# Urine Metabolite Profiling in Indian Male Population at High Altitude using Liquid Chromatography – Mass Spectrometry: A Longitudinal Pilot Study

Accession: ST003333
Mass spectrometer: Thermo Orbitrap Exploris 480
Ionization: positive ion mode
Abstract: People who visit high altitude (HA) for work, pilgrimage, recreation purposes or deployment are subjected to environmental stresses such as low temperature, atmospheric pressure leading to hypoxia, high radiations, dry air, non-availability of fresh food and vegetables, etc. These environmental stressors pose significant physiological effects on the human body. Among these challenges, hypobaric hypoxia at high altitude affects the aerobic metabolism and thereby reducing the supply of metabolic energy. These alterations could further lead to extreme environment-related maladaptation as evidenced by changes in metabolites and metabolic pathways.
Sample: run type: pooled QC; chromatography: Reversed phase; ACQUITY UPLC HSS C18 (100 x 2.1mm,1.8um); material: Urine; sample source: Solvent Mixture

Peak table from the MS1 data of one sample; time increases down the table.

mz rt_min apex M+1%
180.066 0.15 3.7e6 -
118.086 0.28 3.2e6 -
180.066 0.41 3.7e6 -
118.086 0.56 3.1e6 5
128.018 0.60 5.3e6 -
110.008 0.60 5.3e6 -
123.040 0.64 1.4e7 15
156.014 0.64 7.6e6 13
442.961 0.64 7.3e6 -
234.182 0.64 5.5e6 27
426.901 0.64 2.9e6 44
425.953 0.64 2.3e6 -
287.960 0.64 2.2e6 -
274.950 0.64 2.0e6 -
288.956 0.64 2.0e6 -
258.973 0.66 2.0e7 13
242.995 0.66 1.7e7 -
148.026 0.66 1.7e7 12
142.046 0.66 1.5e7 14
257.978 0.66 1.3e7 13
265.016 0.66 1.3e7 31
146.030 0.66 1.2e7 -
284.022 0.66 1.1e7 22
200.973 0.66 1.0e7 24
163.003 0.66 9.9e6 -
159.149 0.66 9.2e6 -
171.042 0.66 9.0e6 14
124.036 0.66 8.4e6 15
167.013 0.66 8.1e6 -
234.961 0.66 7.7e6 -
276.983 0.66 7.4e6 13
190.048 0.66 6.8e6 -
198.940 0.66 6.8e6 15
205.025 0.66 6.6e6 -
165.036 0.66 6.6e6 12
100.024 0.66 6.3e6 -
400.940 0.66 5.9e6 -
286.959 0.66 5.5e6 -
219.985 0.66 5.3e6 -
244.993 0.66 5.2e6 -
169.046 0.66 4.7e6 -
186.019 0.66 4.5e6 -
188.052 0.66 4.2e6 -
443.962 0.66 4.0e6 -
161.052 0.66 3.9e6 17
423.955 0.66 3.8e6 -
165.062 0.66 3.7e6 -
182.963 0.66 3.5e6 -
100.029 0.66 3.4e6 -
319.005 0.66 3.4e6 -
444.958 0.66 3.4e6 -
100.526 0.66 3.4e6 -
398.907 0.66 3.3e6 -
330.931 0.66 3.3e6 -
382.929 0.66 3.2e6 -
372.953 0.66 3.2e6 33
401.940 0.66 3.1e6 -
402.937 0.66 3.1e6 -
143.042 0.66 3.0e6 -
119.030 0.66 3.0e6 -
226.371 0.66 2.8e6 -
214.918 0.66 2.7e6 -
101.020 0.66 2.6e6 -
232.929 0.66 2.5e6 -
132.998 0.66 2.4e6 -
105.003 0.66 2.4e6 -
353.947 0.66 2.4e6 -
268.948 0.66 2.3e6 -
200.052 0.66 2.3e6 -
168.051 0.66 2.3e6 -
337.970 0.66 2.1e6 34
328.981 0.66 2.0e6 34
160.057 0.66 2.0e6 -
129.979 0.66 2.0e6 -
245.995 0.66 2.0e6 -
416.917 0.66 2.0e6 38
496.910 0.66 2.0e6 -
143.997 0.68 1.3e7 -
325.161 0.68 4.2e6 -
146.165 0.68 3.0e6 -
309.166 0.68 2.2e6 -
129.139 0.69 3.7e6 -
487.214 0.69 2.5e6 -
136.048 0.71 4.7e6 -
270.946 0.71 2.4e6 -
156.077 0.73 1.8e7 6
284.880 0.73 1.2e7 -
300.854 0.73 9.2e6 -
196.869 0.73 6.0e6 -
322.826 0.73 3.9e6 -
306.862 0.73 3.8e6 -
262.898 0.73 3.0e6 -
316.828 0.73 2.8e6 -
322.836 0.73 2.5e6 -
142.948 0.74 1.3e7 -
110.071 0.74 4.4e6 -
262.907 0.74 3.9e6 -
205.155 0.74 3.1e6 -
284.889 0.74 2.5e6 -
238.854 0.74 2.3e6 -
164.930 0.76 1.9e7 -
124.087 0.76 3.2e6 -
222.889 0.76 2.3e6 -
300.863 0.76 2.0e6 -
180.904 0.77 1.4e7 -
175.058 0.77 9.6e6 -
189.047 0.77 8.7e6 -
175.144 0.77 8.2e6 -
112.896 0.77 7.3e6 -
205.069 0.77 7.3e6 -
178.059 0.77 6.6e6 -
196.878 0.77 4.9e6 -
203.053 0.77 4.8e6 -
145.047 0.77 4.3e6 -
158.922 0.77 3.7e6 -
126.103 0.77 3.5e6 -
238.863 0.77 2.7e6 -
188.176 0.79 1.8e7 -
192.075 0.79 1.1e7 -
168.063 0.79 4.9e6 -
175.072 0.79 4.6e6 -
140.069 0.79 3.9e6 -
244.079 0.79 3.3e6 -
169.059 0.79 2.6e6 -
241.130 0.79 2.5e6 -
191.041 0.79 2.4e6 -
214.057 0.79 2.3e6 -
118.061 0.81 1.3e7 -
137.052 0.81 5.8e6 -
154.059 0.81 4.6e6 -
256.007 0.81 4.3e6 -
478.165 0.81 4.2e6 -
176.011 0.81 3.6e6 -
104.082 0.81 2.4e6 -
170.033 0.81 2.2e6 -
160.097 0.82 1.9e7 10
228.123 0.82 1.1e7 -
106.086 0.82 9.9e6 -
160.037 0.82 8.5e6 -
242.125 0.82 7.1e6 -
251.114 0.82 6.4e6 -
138.053 0.82 5.8e6 -
193.155 0.82 4.8e6 -
176.067 0.82 3.4e6 -
231.145 0.82 3.3e6 -
399.145 0.82 3.0e6 -
259.140 0.82 2.8e6 -
157.061 0.84 8.7e6 -
213.124 0.84 6.1e6 -
146.118 0.84 4.2e6 -
261.108 0.84 4.2e6 -
226.373 0.84 3.2e6 -
225.124 0.84 3.0e6 -
357.250 0.84 1.9e6 -
104.071 0.86 1.9e7 -
171.077 0.86 1.3e7 -
342.178 0.86 1.1e7 -
246.109 0.86 1.1e7 -
365.106 0.86 9.0e6 16
190.119 0.86 6.9e6 -
205.119 0.86 5.7e6 -
243.098 0.86 5.7e6 -
226.371 0.86 5.2e6 -
247.093 0.86 4.5e6 -
166.084 0.86 3.4e6 -
381.080 0.86 2.8e6 -
264.119 0.86 2.8e6 -
277.090 0.86 2.7e6 -
113.071 0.86 2.4e6 -
156.102 0.86 2.2e6 -
146.081 0.87 2.0e7 6
127.050 0.87 1.0e7 -
257.161 0.87 9.7e6 -
251.101 0.87 8.5e6 -
242.016 0.87 7.6e6 -
233.125 0.87 7.6e6 -
205.082 0.87 7.4e6 -
143.082 0.87 6.8e6 -
175.108 0.87 5.7e6 -
187.108 0.87 4.8e6 -
236.999 0.87 4.2e6 -
206.103 0.87 4.1e6 -
267.075 0.87 3.9e6 -
318.130 0.87 3.2e6 -
227.064 0.87 2.9e6 -
332.096 0.87 2.7e6 -
180.069 0.87 2.7e6 -
202.083 0.87 2.4e6 -
130.086 0.89 1.3e7 8
248.113 0.89 9.2e6 -
278.124 0.89 6.9e6 -
197.054 0.89 6.5e6 -
247.140 0.89 6.2e6 -
110.060 0.89 5.9e6 -
258.047 0.89 5.2e6 -
256.092 0.89 4.8e6 -
349.111 0.89 4.0e6 -
353.135 0.89 3.9e6 -
187.058 0.89 3.6e6 -
216.109 0.89 3.2e6 -
